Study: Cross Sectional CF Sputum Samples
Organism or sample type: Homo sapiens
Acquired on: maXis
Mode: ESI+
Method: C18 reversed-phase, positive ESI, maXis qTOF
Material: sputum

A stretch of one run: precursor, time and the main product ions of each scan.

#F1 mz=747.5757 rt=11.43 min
Dominant (> 50 %): [709.379]
Major (15–50 %): [710.384 747.577]
Minor (4–15 %): [179.059 216.914 241.062 243.073 259.072 320.142 633.436 709.480 711.384 745.557]

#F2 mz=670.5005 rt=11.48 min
Dominant (> 50 %): [670.497]
Major (15–50 %): [431.141 446.238]
Minor (4–15 %): [131.974 147.003 226.939 230.986 243.158 269.980 444.509 491.306 523.589 558.374 668.588]

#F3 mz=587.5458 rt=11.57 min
Dominant (> 50 %): [587.546]
Minor (4–15 %): [95.068 99.113 120.973 158.951 167.073 203.055 216.913 226.939 228.134 246.106 282.316 418.251 474.305]

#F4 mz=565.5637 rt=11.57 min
Dominant (> 50 %): [282.272 310.304]
Major (15–50 %): [281.287 283.277 299.299 311.307 327.332 328.333 350.370 464.508 562.588 563.598]
Minor (4–15 %): [93.045 181.045]

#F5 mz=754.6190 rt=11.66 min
Dominant (> 50 %): [253.062 711.382]
Major (15–50 %): [209.068 235.053 254.066 709.388 709.436 710.382 712.380]
Minor (4–15 %): [115.060 117.074 206.882 216.919 264.172]

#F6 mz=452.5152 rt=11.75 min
Dominant (> 50 %): [452.514]
Major (15–50 %): [89.042 254.269]
Minor (4–15 %): [90.955 144.978 227.243 235.120 238.000 240.275 286.254 288.194 353.113 366.366 382.214]

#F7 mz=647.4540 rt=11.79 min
Dominant (> 50 %): [647.458]
Major (15–50 %): [441.292 585.517 645.529]
Minor (4–15 %): [147.104 162.906 177.100 264.256 271.305 295.144 442.282 453.173 462.471 645.493]

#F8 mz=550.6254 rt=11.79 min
Dominant (> 50 %): [550.626]
Minor (4–15 %): [107.971 163.900 165.185 193.002 194.008 211.018 251.191 268.292 299.343 393.067 534.168 534.549 548.559]

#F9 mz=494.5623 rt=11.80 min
Dominant (> 50 %): [494.564]
Minor (4–15 %): [97.091 199.251 256.248 266.270 270.265 276.047 307.114 320.318 357.009 362.158 363.174 385.388 437.205]

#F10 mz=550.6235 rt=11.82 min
Dominant (> 50 %): [550.626]
Major (15–50 %): [192.999 305.130]
Minor (4–15 %): [211.018 228.215 269.291 285.292 298.313 298.341 305.166 306.134 471.543 548.576 548.621]

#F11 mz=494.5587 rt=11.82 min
Dominant (> 50 %): [494.560]
Major (15–50 %): [251.034 363.160]
Minor (4–15 %): [69.910 122.087 241.793 244.049 256.262 257.257 270.265 298.992 307.138 390.093 427.150]

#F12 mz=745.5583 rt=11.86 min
Dominant (> 50 %): [709.381 745.557]
Major (15–50 %): [241.066 633.433 635.448]
Minor (4–15 %): [149.067 158.955 197.211 216.902 413.058 428.282 702.576 709.492 710.385]

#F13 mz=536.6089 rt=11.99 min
Dominant (> 50 %): [536.609]
Minor (4–15 %): [109.086 130.962 282.269 282.312 492.544 493.546 534.563]
Trace (≤ 4 %): [134.003 213.080 233.015 284.323 285.297 520.609]

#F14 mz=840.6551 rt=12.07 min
Dominant (> 50 %): [297.091]
Major (15–50 %): [279.079 298.094 409.217 410.223]
Minor (4–15 %): [159.047 208.873 283.048 284.904 315.105 332.196 332.837 340.105 785.586]

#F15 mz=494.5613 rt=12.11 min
Dominant (> 50 %): [494.563]
Minor (4–15 %): [90.961 103.993 107.952 123.062 167.104 176.051 189.042 256.256 266.023 284.149 307.128 359.153 377.665]

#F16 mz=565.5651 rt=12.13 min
Dominant (> 50 %): [282.274 310.305]
Major (15–50 %): [97.130 124.071 158.951 226.943 280.259 281.293 283.278 299.295 308.342 311.304 327.338 562.591]

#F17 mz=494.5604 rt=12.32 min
Dominant (> 50 %): [494.560]
Major (15–50 %): [134.987 270.315]
Minor (4–15 %): [145.064 149.025 162.983 175.021 202.891 226.943 229.219 288.941 303.779 352.347 492.508]

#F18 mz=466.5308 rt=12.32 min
Dominant (> 50 %): [466.530]
Major (15–50 %): [254.272]
Minor (4–15 %): [90.958 103.114 163.053 184.191 195.003 210.136 212.224 254.302 272.305 333.007 339.027 451.514]

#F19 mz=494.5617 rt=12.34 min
Dominant (> 50 %): [494.561]
Minor (4–15 %): [120.969 134.008 163.989 228.225 233.018 242.274 242.809 261.105 264.259 270.269 270.301 270.324 404.185]

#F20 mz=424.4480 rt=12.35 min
Dominant (> 50 %): [424.447]
Major (15–50 %): [200.193 257.258]
Minor (4–15 %): [89.044 102.077 134.983 161.019 182.982 228.223 232.886 235.086 252.968 256.257 258.260]

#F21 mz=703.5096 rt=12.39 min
Dominant (> 50 %): [703.507]
Major (15–50 %): [95.068 166.086 188.092 211.033 215.113 218.908 226.941 230.974 395.946 401.153 467.804 481.830 592.387]

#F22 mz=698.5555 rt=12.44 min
Dominant (> 50 %): [253.061]
Major (15–50 %): [162.987 181.035 207.056 209.071 218.905 235.046 254.063 309.126 311.293 327.138]
Minor (4–15 %): [66.030 102.051 164.909]

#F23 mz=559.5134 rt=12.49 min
Dominant (> 50 %): [559.516]
Major (15–50 %): [90.957]
Minor (4–15 %): [83.047 149.081 172.966 175.022 176.052 226.940 268.165 280.831 309.111 375.132 417.924 486.665]

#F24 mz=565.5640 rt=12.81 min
Dominant (> 50 %): [282.273 310.305]
Major (15–50 %): [216.907 282.309 299.298 300.294 309.322 311.312 327.332 328.332]
Minor (4–15 %): [254.269 256.254 281.286 284.292]

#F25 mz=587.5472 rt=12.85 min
Dominant (> 50 %): [587.547]
Minor (4–15 %): [80.932 158.008 188.977 216.915 218.906 255.231 314.982 585.615]
Trace (≤ 4 %): [110.053 217.069 229.946 238.040 384.048]

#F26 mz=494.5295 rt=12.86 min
Dominant (> 50 %): [494.527]
Minor (4–15 %): [82.924 147.003 184.883 231.059 242.245 256.260 270.274 273.179 361.100 446.268 472.028 492.525 492.552]

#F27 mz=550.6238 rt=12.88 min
Dominant (> 50 %): [550.626]
Minor (4–15 %): [95.068 176.058 216.911 218.911 227.069 256.254 264.198 282.309 298.338 464.521 506.561 534.549 548.580]

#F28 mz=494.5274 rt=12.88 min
Dominant (> 50 %): [494.527]
Minor (4–15 %): [116.095 158.948 221.236 242.242 270.307 355.744 364.257 492.518]
Trace (≤ 4 %): [103.992 146.998 239.970 256.254 462.245]

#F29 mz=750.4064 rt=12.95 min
Dominant (> 50 %): [709.375 710.385 711.383]
Major (15–50 %): [253.063 712.385]
Minor (4–15 %): [127.957 209.134 216.912 226.943 235.049 243.931 254.076 430.044 713.374]

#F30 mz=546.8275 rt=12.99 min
Dominant (> 50 %): [158.954 216.911]
Major (15–50 %): [175.019 182.034 218.912 221.129 243.937 256.253 266.984 268.272 342.862 352.895 502.495 504.503]
